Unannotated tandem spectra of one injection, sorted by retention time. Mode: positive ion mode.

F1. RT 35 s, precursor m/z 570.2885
  116.9686; I=13
  195.0364; I=100
  570.2906; I=71

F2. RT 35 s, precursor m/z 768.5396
  376.2610; I=100
  393.2878; I=74
  751.5150; I=15
  768.5424; I=20

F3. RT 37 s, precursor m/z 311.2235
  152.1294; I=8
  153.1399; I=17
  251.1776; I=5
  251.2118; I=64
  275.2036; I=5
  293.0008; I=7
  293.2113; I=100
  294.2169; I=5
  311.2280; I=38

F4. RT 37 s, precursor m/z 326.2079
  59.0631; I=5
  164.1452; I=6
  183.1073; I=4
  233.1538; I=5
  266.1446; I=11
  291.1942; I=9
  308.2346; I=10
  309.1516; I=7
  309.2273; I=4
  326.2095; I=100

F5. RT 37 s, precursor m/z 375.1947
  147.0802; I=8
  162.0644; I=3
  183.0634; I=5
  232.9816; I=5
  279.1686; I=6
  293.0060; I=6
  314.9810; I=9
  333.2182; I=5
  334.1664; I=5
  375.1946; I=100

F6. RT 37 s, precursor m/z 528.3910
  153.0956; I=4
  153.1384; I=100
  334.2012; I=5
  528.3940; I=64

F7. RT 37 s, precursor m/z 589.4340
  154.1229; I=21
  196.1684; I=7
  214.1801; I=100
  376.2606; I=33
  571.4050; I=5
  589.4336; I=74

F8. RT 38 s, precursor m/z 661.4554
  196.1308; I=7
  208.1344; I=15
  226.1434; I=9
  268.1898; I=65
  285.2165; I=6
  286.1276; I=13
  286.2019; I=59
  376.2620; I=16
  601.3991; I=4
  661.4523; I=100

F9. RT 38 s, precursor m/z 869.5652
  177.1102; I=3
  398.2414; I=43
  861.0498; I=8
  869.5665; I=100

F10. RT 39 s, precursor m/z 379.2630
  123.0855; I=19
  149.0229; I=100
  278.1868; I=42
  295.1911; I=17
  304.1811; I=26
  305.1936; I=32
  319.1386; I=24
  319.2014; I=30
  361.2494; I=25
  361.2689; I=44

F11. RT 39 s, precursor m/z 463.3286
  88.0794; I=11
  195.0354; I=26
  292.2030; I=8
  351.0362; I=8
  376.2618; I=73
  403.0728; I=6
  407.1035; I=38
  445.1981; I=7
  445.2794; I=7
  463.3237; I=100

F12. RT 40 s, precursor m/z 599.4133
  195.0358; I=11
  223.2152; I=34
  223.2398; I=7
  224.1632; I=100
  224.2244; I=33
  376.2652; I=12
  427.0234; I=9
  581.3312; I=10
  599.4143; I=33

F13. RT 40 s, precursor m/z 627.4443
  195.0415; I=19
  234.1868; I=25
  235.1926; I=25
  251.2181; I=13
  252.1642; I=21
  252.1976; I=86
  331.1589; I=15
  609.2692; I=27
  625.2375; I=20
  627.4400; I=100

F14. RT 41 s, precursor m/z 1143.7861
  376.2599; I=56
  393.2862; I=98
  751.5175; I=24
  768.5401; I=100
  1143.7928; I=22

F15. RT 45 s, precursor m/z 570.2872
  116.9686; I=11
  195.0357; I=100
  570.2896; I=76

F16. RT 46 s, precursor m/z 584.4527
  116.9683; I=5
  195.0371; I=45
  196.0374; I=5
  209.2008; I=100
  365.2295; I=7
  372.0643; I=8
  390.2273; I=5
  524.2854; I=6
  543.0926; I=6
  584.4489; I=57

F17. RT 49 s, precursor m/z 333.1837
  135.1197; I=28
  136.1207; I=23
  139.1247; I=10
  145.1025; I=10
  149.0648; I=11
  149.1334; I=10
  185.1382; I=11
  191.1780; I=41
  192.1824; I=100
  333.1819; I=91

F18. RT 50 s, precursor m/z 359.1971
  198.0881; I=10
  256.9636; I=3
  298.1985; I=6
  299.0077; I=6
  341.1815; I=27
  341.1996; I=15
  341.2147; I=41
  341.2379; I=10
  342.1010; I=3
  359.2013; I=100

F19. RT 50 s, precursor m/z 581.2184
  116.9677; I=7
  134.9848; I=4
  195.0356; I=100
  581.2260; I=56

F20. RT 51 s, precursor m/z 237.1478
  88.9401; I=7
  114.9531; I=6
  116.9686; I=100
  134.9802; I=11
  195.0361; I=71

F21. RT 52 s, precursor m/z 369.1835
  83.0505; I=12
  121.0669; I=5
  175.0160; I=10
  227.0502; I=4
  257.0560; I=11
  313.1198; I=100
  351.2857; I=8
  369.1821; I=58

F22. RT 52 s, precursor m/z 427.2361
  59.0625; I=56
  59.0751; I=16
  59.0856; I=4
  232.9936; I=30
  233.1991; I=7
  427.2362; I=100

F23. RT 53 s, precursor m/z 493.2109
  195.0352; I=8
  231.0811; I=9
  331.1325; I=45
  377.0975; I=16
  387.1964; I=27
  393.1039; I=9
  395.0996; I=35
  433.1559; I=30
  451.1633; I=100
  493.2091; I=77

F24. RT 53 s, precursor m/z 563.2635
  59.0643; I=25
  195.0352; I=11
  260.9934; I=2
  337.0237; I=1
  369.2350; I=1
  563.2641; I=100

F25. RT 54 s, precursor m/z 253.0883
  59.0641; I=44
  116.9684; I=82
  134.9788; I=6
  141.0913; I=4
  195.0361; I=100
  253.0895; I=11

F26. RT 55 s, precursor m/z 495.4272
  59.0652; I=13
  195.0325; I=16
  397.1144; I=12
  402.3422; I=10
  402.9663; I=8
  437.3817; I=44
  453.1861; I=5
  477.1427; I=11
  477.2937; I=20
  495.4301; I=100

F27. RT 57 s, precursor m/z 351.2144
  125.0192; I=15
  125.0282; I=12
  157.1036; I=4
  167.1051; I=9
  185.0768; I=79
  231.1593; I=10
  269.2150; I=6
  292.1530; I=18
  310.2306; I=9
  351.2146; I=100

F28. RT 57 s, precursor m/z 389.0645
  116.9683; I=33
  134.9793; I=4
  195.0361; I=100
  371.0551; I=18
  389.0647; I=5

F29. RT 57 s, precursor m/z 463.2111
  59.0636; I=27
  195.0399; I=4
  463.2086; I=100

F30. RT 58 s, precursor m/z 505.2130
  195.0384; I=7
  217.0204; I=4
  311.1849; I=5
  337.0244; I=30
  393.0867; I=100
  444.9686; I=4
  449.1515; I=52
  449.1845; I=6

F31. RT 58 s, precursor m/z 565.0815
  195.0359; I=23
  268.9496; I=5
  310.9981; I=6
  329.0062; I=14
  371.0535; I=100
  565.0859; I=7

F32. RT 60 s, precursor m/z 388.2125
  116.9678; I=6
  163.0749; I=9
  175.0156; I=26
  195.0382; I=9
  231.0814; I=15
  315.1342; I=73
  335.3023; I=6
  371.1976; I=100
  371.2313; I=9
  388.2126; I=76

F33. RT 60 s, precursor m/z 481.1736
  165.0285; I=7
  175.0139; I=3
  195.0395; I=24
  227.0496; I=3
  283.1112; I=4
  313.1219; I=7
  369.0450; I=7
  369.1832; I=6
  425.1110; I=58
  481.1750; I=100

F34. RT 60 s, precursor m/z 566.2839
  195.0364; I=39
  196.0403; I=21
  268.9507; I=9
  329.0033; I=16
  330.0099; I=14
  371.0531; I=64
  372.0582; I=100
  449.1443; I=9
  510.2198; I=17
  566.2897; I=72

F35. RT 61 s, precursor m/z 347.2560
  116.9694; I=7
  153.1362; I=10
  157.1037; I=6
  195.0348; I=9
  265.1522; I=11
  287.1944; I=13
  287.2039; I=7
  305.1666; I=12
  329.2430; I=15
  347.2570; I=100

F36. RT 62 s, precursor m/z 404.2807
  149.0314; I=6
  166.0516; I=20
  195.0337; I=8
  210.1575; I=19
  340.2850; I=53
  363.2227; I=7
  369.2522; I=9
  386.2764; I=10
  387.3027; I=9
  404.2845; I=100

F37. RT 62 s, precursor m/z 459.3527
  195.0367; I=5
  232.9797; I=9
  339.2207; I=7
  362.2026; I=3
  399.1966; I=3
  399.2389; I=4
  441.1446; I=3
  441.3343; I=11
  442.2475; I=4
  459.3571; I=100

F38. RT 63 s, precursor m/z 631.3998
  116.9689; I=6
  195.0361; I=46
  385.3232; I=6
  437.2100; I=5
  437.3582; I=17
  437.3759; I=34
  571.3427; I=6
  613.2891; I=4
  614.4890; I=4
  631.3972; I=100

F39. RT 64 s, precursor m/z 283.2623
  57.0753; I=26
  81.0715; I=25
  114.9617; I=100
  121.0998; I=18
  171.0238; I=24
  227.0854; I=44
  241.1541; I=17
  247.2412; I=55
  265.1478; I=99
  265.2567; I=33

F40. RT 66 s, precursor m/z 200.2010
  71.9522; I=4
  98.9759; I=100
  140.0021; I=25
  159.0343; I=9
  200.2021; I=41

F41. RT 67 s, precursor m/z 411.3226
  129.0663; I=5
  130.0500; I=10
  147.0764; I=5
  150.0288; I=4
  217.0174; I=100
  394.2339; I=5
  411.3201; I=30

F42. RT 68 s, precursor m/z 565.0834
  195.0356; I=25
  310.9967; I=6
  329.0070; I=14
  371.0544; I=100
  565.0830; I=8

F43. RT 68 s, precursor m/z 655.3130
  257.0641; I=1
  283.1009; I=3
  313.1206; I=4
  369.1809; I=4
  543.1894; I=15
  595.1495; I=2
  595.1794; I=2
  599.2552; I=21
  653.2411; I=3
  655.3195; I=100

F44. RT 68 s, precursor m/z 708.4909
  133.0873; I=4
  175.1024; I=1
  184.0758; I=1
  277.2137; I=3
  648.1909; I=2
  690.2883; I=3
  690.4644; I=2
  691.4377; I=3
  691.4666; I=13
  708.4922; I=100

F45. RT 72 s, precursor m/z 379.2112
  57.0742; I=12
  143.1549; I=33
  149.0224; I=100
  149.0428; I=12
  195.0357; I=14
  214.9691; I=22
  249.0830; I=31
  338.2041; I=17
  361.3250; I=23
  361.3393; I=14

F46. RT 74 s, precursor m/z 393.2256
  59.0662; I=6
  71.0875; I=6
  149.0245; I=57
  195.0366; I=6
  199.0863; I=4
  279.1544; I=7
  293.0169; I=5
  310.1546; I=5
  352.2274; I=14
  376.2601; I=100

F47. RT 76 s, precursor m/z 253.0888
  59.0644; I=43
  116.9689; I=72
  134.9788; I=6
  195.0365; I=100
  253.0884; I=8

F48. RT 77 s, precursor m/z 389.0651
  116.9689; I=33
  134.9796; I=5
  195.0363; I=100
  371.0541; I=17
  389.0675; I=5

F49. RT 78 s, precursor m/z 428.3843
  59.0651; I=50
  116.9687; I=28
  166.0856; I=12
  195.0351; I=84
  234.1391; I=26
  262.0889; I=6
  277.1698; I=10
  326.1640; I=3
  340.2467; I=14
  428.3795; I=100

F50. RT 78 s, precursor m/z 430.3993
  59.0651; I=77
  59.0866; I=7
  124.1223; I=9
  195.0405; I=14
  353.2099; I=11
  366.3156; I=7
  371.2762; I=11
  412.2841; I=12
  413.3174; I=36
  430.3964; I=100

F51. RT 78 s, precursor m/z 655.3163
  195.0365; I=3
  313.1230; I=3
  369.1767; I=2
  369.1893; I=3
  543.1868; I=11
  543.2208; I=2
  598.6267; I=2
  599.2514; I=31
  614.1674; I=2
  655.3156; I=100

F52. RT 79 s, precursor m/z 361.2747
  69.0729; I=3
  81.0722; I=4
  83.1037; I=3
  119.0864; I=4
  164.0801; I=5
  195.0344; I=9
  204.1059; I=5
  257.0051; I=8
  269.2293; I=9
  361.2786; I=100

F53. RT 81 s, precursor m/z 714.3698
  184.0740; I=15
  479.1884; I=5
  520.3425; I=100
  714.3622; I=23

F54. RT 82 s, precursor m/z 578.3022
  184.0704; I=10
  395.1004; I=24
  451.1657; I=100
  479.1888; I=19
  502.3148; I=7
  518.2564; I=7
  520.3378; I=42
  540.2592; I=12
  561.2757; I=78
  578.2980; I=36

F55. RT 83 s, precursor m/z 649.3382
  59.0635; I=13
  184.0752; I=5
  455.3625; I=5
  649.3360; I=100

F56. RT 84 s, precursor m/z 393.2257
  113.1315; I=8
  149.0235; I=92
  151.0463; I=14
  167.0362; I=16
  195.0336; I=15
  209.1353; I=7
  293.0081; I=9
  337.0338; I=16
  376.2598; I=100
  393.2256; I=34

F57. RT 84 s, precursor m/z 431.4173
  59.0641; I=14
  60.0666; I=6
  116.9684; I=21
  195.0355; I=55
  205.0557; I=6
  223.0548; I=12
  237.0833; I=100
  243.0173; I=5
  266.9978; I=7
  372.3478; I=6

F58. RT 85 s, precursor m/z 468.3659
  85.0351; I=6
  133.0876; I=6
  145.0476; I=5
  383.1422; I=8
  410.2390; I=3
  427.0136; I=13
  427.1933; I=8
  450.3494; I=12
  451.3693; I=15
  468.3698; I=100

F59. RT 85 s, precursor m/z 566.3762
  116.9683; I=17
  195.0356; I=100
  196.0405; I=5
  371.0563; I=15
  372.0586; I=36
  505.2085; I=8
  507.2534; I=15

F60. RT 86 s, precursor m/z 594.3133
  104.1105; I=10
  195.0403; I=5
  400.3467; I=7
  431.1902; I=4
  475.2108; I=5
  478.2655; I=14
  534.2018; I=7
  534.2520; I=7
  534.2885; I=20
  594.3088; I=100

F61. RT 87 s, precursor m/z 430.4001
  59.0644; I=61
  120.0819; I=3
  269.1638; I=4
  317.1767; I=3
  329.1929; I=8
  370.2831; I=3
  412.3183; I=4
  430.3998; I=100

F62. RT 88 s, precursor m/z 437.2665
  59.0635; I=15
  59.0726; I=16
  195.0364; I=61
  243.0904; I=25
  295.1987; I=13
  317.1801; I=100
  317.2018; I=9
  323.1224; I=19
  395.0665; I=21
  396.1649; I=15

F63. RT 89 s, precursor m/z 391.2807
  116.9679; I=22
  149.0240; I=46
  195.0337; I=35
  196.0416; I=16
  197.0416; I=29
  268.1671; I=27
  350.1715; I=14
  373.0547; I=10
  373.2436; I=17
  391.2831; I=100

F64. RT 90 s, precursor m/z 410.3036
  113.1318; I=10
  115.0765; I=10
  149.0233; I=100
  261.1503; I=13
  267.1626; I=29
  268.1685; I=59
  279.1592; I=13
  328.1921; I=18
  350.1694; I=14
  393.2307; I=42

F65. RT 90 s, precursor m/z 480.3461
  86.1019; I=5
  104.1120; I=11
  120.0651; I=7
  207.0313; I=17
  355.0721; I=16
  445.3727; I=31
  462.1838; I=16
  462.2010; I=11
  462.2844; I=7
  480.3461; I=100

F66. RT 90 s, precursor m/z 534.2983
  86.0982; I=4
  161.0958; I=5
  162.9518; I=5
  195.0354; I=6
  313.2795; I=7
  439.1254; I=9
  475.2186; I=34
  478.2611; I=4
  532.6381; I=6
  534.2918; I=100

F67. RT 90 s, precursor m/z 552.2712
  364.2562; I=14
  367.2915; I=15
  411.2429; I=15
  431.1878; I=24
  457.1096; I=8
  463.2160; I=10
  492.2438; I=13
  509.2258; I=10
  511.2215; I=6
  552.2780; I=100

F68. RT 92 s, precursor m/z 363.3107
  71.0868; I=9
  85.1022; I=7
  116.9691; I=14
  195.0358; I=34
  195.1246; I=5
  303.1982; I=5
  303.2473; I=10
  322.1693; I=7
  346.2737; I=10
  363.3085; I=100

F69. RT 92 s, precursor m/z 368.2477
  267.1626; I=100
  285.1728; I=12
  308.1899; I=4
  327.2148; I=5
  333.2816; I=11

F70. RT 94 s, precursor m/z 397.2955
  71.0900; I=9
  121.1005; I=11
  149.0230; I=100
  150.0264; I=40
  250.0782; I=22
  262.1504; I=22
  271.1537; I=14
  271.1663; I=20
  277.0288; I=17
  380.2231; I=27

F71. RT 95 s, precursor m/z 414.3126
  104.0555; I=8
  121.0648; I=14
  133.0322; I=16
  133.0875; I=7
  150.0572; I=35
  165.0910; I=11
  271.1536; I=56
  366.3027; I=18
  397.2942; I=60
  414.3103; I=100

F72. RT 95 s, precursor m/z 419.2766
  84.0824; I=3
  149.0299; I=3
  161.0978; I=4
  195.0363; I=8
  314.9759; I=6
  318.1824; I=18
  335.1750; I=2
  359.2094; I=4
  419.2751; I=100

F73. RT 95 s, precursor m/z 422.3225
  116.9706; I=19
  321.1545; I=13
  362.1992; I=18
  363.2532; I=52
  377.2542; I=14
  387.2354; I=19
  390.2976; I=23
  404.2812; I=88
  405.2429; I=100
  405.2747; I=9

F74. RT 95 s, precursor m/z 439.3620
  59.0629; I=19
  109.1034; I=8
  195.0343; I=23
  252.1168; I=52
  379.3358; I=16
  421.2663; I=100

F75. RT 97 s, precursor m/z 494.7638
  184.0719; I=65
  184.0815; I=98
  192.9572; I=100
  432.2000; I=50

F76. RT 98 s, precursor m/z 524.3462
  86.1007; I=4
  125.0008; I=5
  184.0734; I=100
  185.0768; I=22
  185.0922; I=5
  186.0788; I=17
  339.2913; I=7
  506.3577; I=10
  522.3572; I=6

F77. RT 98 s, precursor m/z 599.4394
  104.1088; I=19
  184.0717; I=2
  195.0360; I=3
  515.3181; I=2
  597.5376; I=2
  599.4399; I=100

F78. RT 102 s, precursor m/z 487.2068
  146.8731; I=5
  148.8900; I=7
  232.9834; I=42
  250.9949; I=5
  293.1776; I=2
  324.9092; I=8
  427.0134; I=31
  445.0161; I=4
  487.2081; I=100

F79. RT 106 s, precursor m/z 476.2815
  85.0323; I=7
  127.0910; I=7
  195.0390; I=11
  313.2717; I=43
  415.2228; I=35
  433.2357; I=100
  435.1457; I=9
  441.3265; I=11
  458.3585; I=8
  459.2858; I=8

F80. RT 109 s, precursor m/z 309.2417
  67.0575; I=15
  121.1029; I=11
  135.1158; I=14
  165.0600; I=22
  165.1288; I=10
  221.1555; I=14
  267.1394; I=13
  277.2136; I=82
  291.2278; I=10
  309.2387; I=100

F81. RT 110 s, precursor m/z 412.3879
  59.0649; I=39
  184.0716; I=10
  217.0163; I=92
  218.0211; I=100
  255.1633; I=8
  344.1874; I=28
  394.3195; I=11
  395.2365; I=14
  395.3186; I=51
  412.3895; I=26

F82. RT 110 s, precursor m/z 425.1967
  149.0188; I=2
  195.0435; I=5
  305.2193; I=2
  339.2434; I=5
  343.2067; I=33
  366.1973; I=5
  408.3487; I=5
  425.1947; I=100

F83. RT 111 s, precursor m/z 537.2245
  184.0730; I=3
  232.9827; I=11
  343.1940; I=41
  537.2256; I=100

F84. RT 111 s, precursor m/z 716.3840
  184.0726; I=9
  504.3490; I=9
  522.3543; I=100
  522.4689; I=6
  716.3818; I=24

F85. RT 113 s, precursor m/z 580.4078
  104.1085; I=4
  184.0727; I=14
  439.2935; I=7
  504.3453; I=5
  522.3560; I=100
  537.2644; I=7
  580.4015; I=9

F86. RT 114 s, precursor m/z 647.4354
  184.0718; I=16
  319.1915; I=8
  343.1935; I=23
  367.1337; I=9
  453.2940; I=100
  587.3045; I=6
  587.3431; I=5
  588.3408; I=13
  629.4215; I=9

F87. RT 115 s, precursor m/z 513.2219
  146.8731; I=2
  148.8879; I=4
  185.0773; I=1
  232.2543; I=1
  232.9823; I=20
  250.9965; I=4
  319.1950; I=17
  457.1503; I=7
  511.6024; I=1
  513.2226; I=100

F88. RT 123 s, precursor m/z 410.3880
  59.0639; I=50
  71.0881; I=7
  149.0235; I=19
  151.0759; I=9
  165.0910; I=9
  177.0910; I=8
  178.0953; I=6
  369.2111; I=100
  392.3249; I=6
  393.2288; I=6

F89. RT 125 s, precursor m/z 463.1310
  149.0443; I=8
  207.0322; I=42
  223.0640; I=64
  266.9996; I=12
  281.0511; I=100
  297.0818; I=37
  341.0186; I=8
  355.0697; I=34
  371.1016; I=25
  445.1250; I=7

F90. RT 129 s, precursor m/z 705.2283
  195.0384; I=3
  217.0181; I=57
  455.1385; I=14
  511.2008; I=58
  649.1661; I=7
  705.2274; I=100

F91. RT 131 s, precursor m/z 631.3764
  143.1533; I=33
  341.3070; I=7
  437.1920; I=7
  487.2718; I=10
  490.3612; I=10
  511.1981; I=11
  546.3528; I=100
  571.2163; I=15
  571.2406; I=14
  631.3833; I=70

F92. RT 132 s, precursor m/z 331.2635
  116.9673; I=8
  129.0692; I=5
  131.0863; I=9
  183.1172; I=4
  201.1306; I=5
  267.2108; I=14
  273.0150; I=31
  285.2204; I=16
  295.1949; I=100
  313.2044; I=18

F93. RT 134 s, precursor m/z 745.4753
  184.0737; I=6
  232.9838; I=4
  489.2245; I=43
  524.3744; I=4
  625.3588; I=11
  685.2609; I=7
  685.4449; I=32
  727.4099; I=3
  727.4673; I=29
  745.4650; I=100

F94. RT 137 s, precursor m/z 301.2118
  57.0713; I=3
  62.0651; I=9
  189.0016; I=1
  200.0655; I=4
  217.1608; I=3
  266.1824; I=1
  283.2787; I=17
  286.0729; I=1
  301.2111; I=100

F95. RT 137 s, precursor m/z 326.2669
  81.0716; I=6
  97.0980; I=9
  264.2699; I=16
  285.2356; I=47
  308.1962; I=4
  308.2571; I=100
  326.2654; I=54

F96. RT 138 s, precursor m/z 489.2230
  146.8744; I=5
  148.8858; I=7
  232.9831; I=45
  250.9917; I=12
  294.9924; I=12
  429.0952; I=8
  489.2241; I=100

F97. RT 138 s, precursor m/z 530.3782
  104.1081; I=4
  161.0170; I=3
  232.9838; I=6
  341.3072; I=4
  427.2839; I=4
  471.3056; I=40
  489.2214; I=22
  489.2537; I=3
  507.2286; I=2
  530.3785; I=100

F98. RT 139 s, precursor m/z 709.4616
  524.4279; I=14
  581.3085; I=6
  649.4033; I=100
  650.4373; I=6
  651.4496; I=12

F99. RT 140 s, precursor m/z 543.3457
  104.1083; I=10
  162.9473; I=2
  341.3055; I=3
  447.2160; I=2
  459.2198; I=3
  503.2476; I=2
  506.2966; I=3
  506.3605; I=13
  513.8096; I=6
  543.3456; I=100

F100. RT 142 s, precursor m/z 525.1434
  86.0982; I=4
  104.1086; I=20
  124.9994; I=9
  184.0741; I=100
  185.0766; I=10
  341.3051; I=6
  506.3614; I=46
  507.3655; I=23
  522.7104; I=5

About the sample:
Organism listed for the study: Homo sapiens/Rattus norvegicus
This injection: method: QTOF positive mode
Data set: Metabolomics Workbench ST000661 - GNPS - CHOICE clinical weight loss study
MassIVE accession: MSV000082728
